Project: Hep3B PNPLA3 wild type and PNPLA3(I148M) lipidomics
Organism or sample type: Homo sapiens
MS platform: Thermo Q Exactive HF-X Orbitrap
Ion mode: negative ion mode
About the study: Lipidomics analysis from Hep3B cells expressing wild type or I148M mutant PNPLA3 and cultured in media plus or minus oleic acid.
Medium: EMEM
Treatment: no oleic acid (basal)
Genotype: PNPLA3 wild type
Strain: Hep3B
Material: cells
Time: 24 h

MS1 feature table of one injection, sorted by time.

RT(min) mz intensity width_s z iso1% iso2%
1.34 502.1485 8.0e4 13 - - -
1.35 353.2004 2.0e5 7 1 20 -
1.35 388.1555 1.6e5 12 - - -
1.35 278.1399 5.5e4 10 1 16 -
1.38 397.2264 1.0e5 9 1 23 -
1.43 389.1589 4.9e4 12 - - -
1.43 441.2527 4.8e4 9 - - -
1.45 280.1555 1.2e5 11 - - -
1.50 325.1843 2.7e5 16 1 21 3
1.55 586.3152 4.9e4 8 1 24 -
1.56 481.2572 3.8e4 7 1 25 -
1.58 498.2627 8.1e4 6 1 28 -
1.58 619.2890 6.1e4 5 1 36 -
1.62 315.2540 7.3e4 15 - - -
1.62 415.3178 4.6e4 8 1 22 -
1.64 353.2004 3.0e5 7 1 18 6
1.64 421.2266 1.3e5 6 1 23 -
1.64 221.1544 5.5e4 9 1 15 -
1.71 397.2264 1.7e5 6 1 20 -
1.74 512.2993 3.4e5 9 1 24 7
1.74 452.2784 4.7e4 8 1 25 -
1.75 441.2527 9.8e4 6 1 21 -
1.77 391.2855 1.4e5 8 1 30 -
1.77 424.2471 8.4e4 6 - - -
1.77 437.2907 4.0e4 13 1 35 -
1.78 339.1998 1.6e5 22 1 22 6
1.78 612.3307 1.1e5 10 1 39 10
1.78 485.2789 5.1e4 6 1 26 -
1.88 588.3306 1.9e5 10 1 33 -
1.88 250.1446 1.0e5 10 - - -
1.88 478.2939 5.0e4 9 1 34 -
1.89 450.2625 1.9e5 8 1 26 -
1.94 564.3306 1.2e5 16 1 24 -
1.95 552.2731 1.2e5 8 1 27 6
1.95 471.2669 7.8e4 7 1 34 -
1.99 476.2780 8.4e4 9 1 25 -
2.02 526.2936 5.4e4 7 1 29 -
2.07 528.2731 9.8e4 7 1 27 -
2.08 483.2728 1.4e5 7 1 25 -
2.10 264.1605 3.2e5 16 - - -
2.10 526.3148 1.6e5 9 1 28 5
2.10 378.1533 8.3e4 17 1 24 -
2.13 438.2623 4.4e4 6 1 20 -
2.14 337.2054 1.5e5 6 1 18 -
2.16 265.1639 5.5e4 17 1 13 -
2.24 552.3306 6.9e4 12 1 36 -
2.24 502.2941 4.2e4 8 1 32 -
2.25 451.1255 9.1e4 9 1 25 -
2.25 383.1382 4.5e4 8 1 26 -
2.28 464.2781 5.6e4 7 1 30 -
2.33 590.3463 4.8e4 21 - - -
2.36 381.2316 9.5e4 6 1 23 -
2.45 699.3812 5.9e4 7 1 43 -
2.47 473.2823 3.5e5 6 1 39 6
2.47 381.1953 7.2e4 6 - - -
2.47 417.1721 4.8e4 5 - - -
2.47 228.9053 4.5e4 26 - - -
2.47 278.1760 4.2e4 13 - - -
2.50 425.2575 8.0e4 5 - - -
2.51 304.9140 4.1e4 93 - - -
2.53 314.1122 7.2e4 180 - - -
2.56 214.4258 1.1e5 6 - - -
2.56 676.3055 9.2e4 9 - - -
2.56 1035.6623 7.1e4 6 1 53 -
2.56 608.3568 6.7e4 11 - - -
2.56 210.9687 6.2e4 58 - - -
2.56 544.0092 4.0e4 6 - - -
2.56 536.6895 3.9e4 7 - - -
2.57 608.3180 3.1e5 10 1 32 -
2.57 255.2330 7.5e4 15 - - -
2.57 469.2837 4.6e4 5 - - -
2.57 264.9342 4.6e4 11 - - -
2.57 874.2497 4.0e4 6 - - -
2.57 738.2754 3.9e4 5 - - -
2.57 489.2782 3.8e4 9 - - -
2.59 744.2926 6.1e4 7 - - -
2.59 555.1548 6.0e4 5 - - -
2.59 256.9549 4.5e4 9 - - -
2.60 249.9635 1.4e5 28 - - -
2.60 348.9538 5.3e4 26 - - -
2.60 203.0596 4.8e4 10 - - -
2.60 540.1084 4.8e4 8 - - -
2.60 313.2382 4.6e4 10 - - -
2.62 520.2652 1.6e5 6 - - -
2.62 275.0762 9.9e4 15 - - -
2.62 670.2880 6.0e4 11 - - -
2.62 947.6105 5.4e4 5 - - -
2.62 302.8282 5.1e4 5 - - -
2.62 407.1686 4.2e4 17 - - -
2.62 588.2536 4.2e4 5 - - -
2.64 515.2625 1.9e5 11 - - -
2.64 299.9188 1.3e5 20 - - -
2.64 321.2101 1.2e5 6 - - -
2.64 437.2461 6.1e4 6 - - -
2.64 285.2069 4.4e4 14 - - -
2.65 212.9787 3.2e5 28 - - -
2.65 430.0690 3.7e4 13 - - -
2.67 302.8308 4.8e4 20 - - -
2.67 344.9790 3.8e4 17 - - -
2.68 447.2750 1.1e5 10 - - -
